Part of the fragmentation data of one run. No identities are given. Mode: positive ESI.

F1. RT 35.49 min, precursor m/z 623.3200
mass      I
272.2126  9
417.1750  30
433.2091  26
434.1938  46
435.1891  15
510.2635  20
511.2310  33
566.3357  33
567.3187  100
614.5186  12

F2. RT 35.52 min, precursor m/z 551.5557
mass      I
265.1654  2
270.2098  51
282.2643  100
313.1971  2
433.4653  4
479.4398  3
495.2496  12
515.3784  4
533.5425  7
534.3980  3

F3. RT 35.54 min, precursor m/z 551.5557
mass      I
247.1460  2
265.2409  4
270.2969  54
282.3286  100
433.4150  4
491.3786  3
495.4070  12
533.4814  7
534.4700  5

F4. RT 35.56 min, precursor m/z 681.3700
mass      I
311.3828  53
463.4298  23
547.4058  31
609.3907  20
622.4330  100
657.0502  27
663.0017  23
663.7379  19
664.4838  31
673.1676  22

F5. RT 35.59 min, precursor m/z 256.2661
mass      I
88.0793   100
111.0927  22
116.1307  26
130.0819  36
158.1393  35
158.8470  28
172.1848  25
210.0887  23
238.3012  61
247.1798  24

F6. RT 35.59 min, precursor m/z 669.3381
mass      I
181.0276  15
245.0958  8
283.1118  10
313.1225  24
339.1758  4
369.1858  92
557.2109  46
613.2740  100
624.3244  5
669.3367  55

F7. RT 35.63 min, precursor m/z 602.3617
mass      I
166.0784  16
219.1855  3
241.1921  2
321.2567  24
384.1964  63
385.2484  6
574.4076  3
584.5756  4
585.4896  4
602.3676  100

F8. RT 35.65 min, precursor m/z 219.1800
mass      I
109.0241  17
121.1649  48
135.0967  74
141.0652  100
159.0393  18
163.1655  34
177.1941  12
191.1234  9
201.1354  19
203.2118  36

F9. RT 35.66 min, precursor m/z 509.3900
mass      I
175.0170  2
223.0538  48
241.0645  7
279.1168  13
297.1276  6
397.0634  7
453.1268  24
509.3855  100

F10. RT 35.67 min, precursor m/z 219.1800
mass      I
107.0963  51
121.1556  49
135.1810  31
137.1409  20
141.0602  100
149.1656  78
173.0847  13
177.1571  65
201.0258  15
203.1439  98

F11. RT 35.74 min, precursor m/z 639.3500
mass      I
331.1330  3
387.1966  2
393.0891  3
394.0938  7
395.0943  7
433.1586  4
526.1869  13
527.1900  26
582.2491  20
583.2530  100

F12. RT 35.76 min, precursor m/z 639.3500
mass      I
433.1220  4
527.2466  4
582.3143  24
583.2604  100
584.1309  6
622.4066  14

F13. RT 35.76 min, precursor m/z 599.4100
mass      I
101.8699  4
120.9826  8
186.0218  4
219.1759  81
220.1793  100
221.1832  34
286.0295  4
311.2869  5
387.1317  4
543.1946  6

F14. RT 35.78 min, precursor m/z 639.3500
mass      I
433.2048  4
527.2014  3
582.3829  26
583.2736  100
584.2066  3
622.3141  13

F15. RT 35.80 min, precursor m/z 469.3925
mass      I
325.3036  9
379.3670  11
397.3677  100
397.9698  4
413.0876  6
451.4034  48

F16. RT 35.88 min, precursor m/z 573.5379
mass      I
294.2694  15
303.1828  7
440.2809  27
473.5473  7
475.4786  16
513.4875  19
538.4242  18
555.4713  79
556.4368  100
565.0883  10

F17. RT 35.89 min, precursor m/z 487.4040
mass      I
197.2289  6
281.1057  6
319.1106  21
375.1753  100
403.7387  6
431.2355  15
455.2137  8
457.0633  6
462.3049  6
475.0315  6

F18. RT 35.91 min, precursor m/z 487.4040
mass      I
375.1780  11
430.2556  2
431.2422  100
469.3434  9

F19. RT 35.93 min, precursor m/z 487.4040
mass      I
375.1538  15
415.4453  3
431.2019  100
431.9323  5
455.2446  3
469.4079  12
470.3333  2
479.1944  2

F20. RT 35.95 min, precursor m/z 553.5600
mass      I
271.2408  96
282.3086  50
283.3326  100
284.2780  77
481.4728  86
497.3860  18
508.6718  12
535.4675  79
536.4642  20
544.7313  13

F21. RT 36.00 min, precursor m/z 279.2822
mass      I
111.0437  9
149.1664  24
192.2106  10
205.0438  70
215.1404  9
221.1297  12
223.1565  66
243.1662  15
261.3058  100
263.2194  24

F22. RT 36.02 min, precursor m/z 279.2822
mass      I
125.1293  15
149.0263  7
151.1613  8
205.1348  30
215.2037  9
222.9829  48
233.1394  11
245.2097  13
261.1946  100
263.2795  22

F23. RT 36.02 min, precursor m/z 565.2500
mass      I
215.1446  26
223.0536  32
250.8477  6
271.2079  37
279.1164  52
335.1799  27
377.0914  12
453.1253  30
509.1898  100
565.2566  82

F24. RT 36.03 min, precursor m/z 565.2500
mass      I
241.1614  3
271.1259  8
279.1835  4
282.3436  7
283.2564  8
284.3115  4
335.1962  17
509.1648  100
509.8763  4
548.4438  4

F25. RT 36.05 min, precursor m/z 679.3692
mass      I
311.3705  31
391.3604  45
398.1789  23
423.4309  29
459.9995  68
461.2216  100
505.5583  46
532.5439  22
536.5660  34
621.3812  49

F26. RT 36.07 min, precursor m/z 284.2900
mass      I
95.1325   3
128.1034  4
150.1457  3
171.2070  3
214.1710  3
248.2407  29
249.2065  54
266.2594  59
267.2491  100
284.2859  20

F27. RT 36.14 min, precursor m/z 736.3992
mass      I
546.2915  100
547.3464  11

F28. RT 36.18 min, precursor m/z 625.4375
mass      I
219.1761  100
284.2676  24
343.4253  21
434.1538  24
435.1627  66
436.1669  62
437.2451  24
469.7115  23
513.2007  41
582.5773  22

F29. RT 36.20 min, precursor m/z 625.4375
mass      I
219.2147  32
406.3513  21
418.1867  22
419.2607  21
435.4035  11
436.3046  13
512.3782  13
569.1706  100
606.9839  15
607.5908  19

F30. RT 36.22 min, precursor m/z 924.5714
mass      I
340.0427  100
389.2825  69
522.1359  67
643.3542  75
655.8002  65
790.6368  86
795.7729  62
834.6230  75
907.3773  71
914.8789  99

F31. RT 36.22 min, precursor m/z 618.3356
mass      I
181.0270  80
249.1989  44
313.1216  23
336.1862  25
357.8973  22
362.0394  18
369.1835  100
370.1869  19
441.9893  36
516.4409  19

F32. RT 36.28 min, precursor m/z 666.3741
mass      I
215.1447  3
223.0537  3
271.2079  6
279.1167  8
335.1798  10
433.1577  4
453.1262  6
509.1893  37
565.2526  16
621.3154  100

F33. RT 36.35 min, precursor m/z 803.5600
mass      I
219.1150  100
220.1807  71
221.2447  14
674.6672  6
718.4568  10
729.9900  12
730.7942  8
745.4198  7
785.5894  26
786.5394  58

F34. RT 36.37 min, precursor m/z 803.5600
mass      I
219.1605  100
220.2307  89
221.1127  24
472.3910  6
729.6740  16
730.5675  14
768.4037  9
785.0000  8
785.9031  25
786.5782  90

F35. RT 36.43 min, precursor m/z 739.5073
mass      I
169.9930  2
203.1920  3
219.1349  31
303.1547  15
388.2526  2
521.3458  100
522.3516  6
683.4626  2
721.5121  7

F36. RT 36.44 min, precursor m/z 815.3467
mass      I
116.9690  29
150.0582  3
184.0746  17
195.0376  100
333.7692  2
395.1057  3
463.2639  2
500.3951  3
600.2820  3
719.9481  2

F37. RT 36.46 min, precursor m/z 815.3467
mass      I
184.0254  8
194.9488  100
602.5004  4
640.2545  10
730.5046  9
759.2598  6
769.8563  4
771.7405  5
797.5396  10
798.6370  4

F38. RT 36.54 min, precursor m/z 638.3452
mass      I
337.0255  4
353.1902  11
354.1938  10
393.0895  10
394.0925  8
525.1805  8
526.1859  27
581.2380  13
582.2477  100
582.3315  5

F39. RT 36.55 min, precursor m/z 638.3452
mass      I
526.2942  3
581.3145  19
582.2962  100
583.3923  2
621.2977  12

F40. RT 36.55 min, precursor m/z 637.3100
mass      I
337.0263  2
353.1906  8
393.0900  8
525.1835  22
581.2462  100
581.3346  3

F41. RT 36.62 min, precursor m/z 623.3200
mass      I
336.1979  11
337.2271  8
417.1911  36
433.2043  24
434.1939  48
435.1958  13
510.2563  23
511.2331  37
566.3503  30
567.3151  100

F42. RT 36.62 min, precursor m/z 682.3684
mass      I
133.0867  5
241.0637  3
297.1292  4
311.2957  5
353.1899  38
525.1710  12
525.2361  8
581.2307  62
581.3046  42
637.3558  100

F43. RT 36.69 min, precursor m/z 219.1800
mass      I
107.0120  24
121.1343  44
135.1339  50
140.9965  100
149.1693  25
163.1527  33
175.1317  36
177.1494  39
201.1605  18
203.1107  50

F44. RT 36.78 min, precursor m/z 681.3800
mass      I
317.9851  11
378.4482  11
547.0264  13
621.4329  12
622.4438  100
623.4732  17
662.9789  12
663.8423  16
664.5151  14
673.2059  37

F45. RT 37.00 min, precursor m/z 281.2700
mass      I
81.0936   5
95.1257   5
97.1118   10
109.1248  6
163.1824  6
170.1942  8
191.1137  6
247.1702  50
264.3021  8
265.2744  100

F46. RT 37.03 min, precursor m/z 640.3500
mass      I
178.8272  4
371.0382  4
431.5023  4
433.1605  9
434.1657  8
456.9196  4
527.1844  10
528.1911  9
583.2524  29
584.2545  100

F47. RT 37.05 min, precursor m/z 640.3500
mass      I
433.3741  5
434.2289  6
527.4576  3
528.2660  3
583.3151  33
584.2776  100
585.3185  10
605.4848  4
622.6454  15
623.4717  34

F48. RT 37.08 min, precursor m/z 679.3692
mass      I
215.2716  47
263.1917  39
309.3388  46
486.3534  52
511.1797  40
619.3691  48
621.5129  73
623.4515  75
662.6575  100
669.5434  54

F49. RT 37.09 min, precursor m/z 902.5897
mass      I
309.1367  8
311.1180  11
383.3254  7
385.3282  7
603.5194  8
623.4437  13
846.5948  7
849.7003  11
871.7284  10
885.7509  100

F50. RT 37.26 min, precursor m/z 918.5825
mass      I
353.1186  3
636.7098  3
637.3597  100
644.6965  3
748.5192  3
761.0000  2
866.6592  2
883.7399  2
901.5967  17
910.4448  4

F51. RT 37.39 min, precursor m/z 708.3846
mass      I
291.1436  14
292.2646  14
427.0634  4
607.2893  5
621.3918  100
663.5923  96
666.2217  4
667.3185  24
678.3640  39
690.3048  7

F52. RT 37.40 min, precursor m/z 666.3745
mass      I
215.1448  2
223.0537  3
271.2077  7
279.1167  9
335.1798  11
433.1577  4
453.1265  7
509.1892  38
565.2527  16
621.3154  100

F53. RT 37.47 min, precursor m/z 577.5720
mass      I
282.2625  100
296.2276  95
311.3134  6
404.6772  5
448.4989  7
519.4889  8
559.4878  21
560.3577  17
568.9333  24
569.5669  7

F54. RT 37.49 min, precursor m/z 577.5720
mass      I
282.2141  89
296.2397  100
311.3268  11
448.3152  9
487.7336  8
488.5014  6
542.6297  6
559.5896  34
560.5192  13
569.1481  41

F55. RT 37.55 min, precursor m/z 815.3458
mass      I
100.9875  3
108.0908  2
116.9690  26
125.9139  2
184.0752  14
195.0378  100
480.6649  2
646.2383  2

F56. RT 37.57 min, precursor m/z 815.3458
mass      I
194.9775  100
311.3123  3
545.5503  3
596.4487  3
630.5858  4
643.3961  3
685.7993  2
686.4884  4
796.1241  2
797.6835  11

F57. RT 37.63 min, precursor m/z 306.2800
mass      I
133.0988  10
180.1134  17
211.0690  14
220.1931  14
229.0715  24
260.1656  23
270.1932  26
288.2362  100
289.2423  74
297.8649  43

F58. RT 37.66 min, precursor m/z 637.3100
mass      I
353.1907  3
393.0901  8
525.1844  21
581.2476  100
637.3057  30

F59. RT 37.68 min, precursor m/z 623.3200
mass      I
147.1181  4
148.1215  2
244.9993  3
296.1145  2
377.0945  2
378.0984  3
433.1579  15
434.1608  25
435.1632  12
623.3226  100

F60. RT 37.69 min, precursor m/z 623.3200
mass      I
272.1967  8
336.1789  11
417.1897  34
433.1654  28
434.1659  48
435.1453  16
510.2468  22
511.2453  33
566.3369  36
567.3097  100

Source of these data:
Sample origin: Mus musculus
Mass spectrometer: LTQ Orbitrap Velos
Preparation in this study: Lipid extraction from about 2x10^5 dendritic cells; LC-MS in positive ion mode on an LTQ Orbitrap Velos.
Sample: time: 0 h; treatment: untreated; method: lipidomics, positive mode, LTQ Orbitrap Velos; material: dendritic cells
Title: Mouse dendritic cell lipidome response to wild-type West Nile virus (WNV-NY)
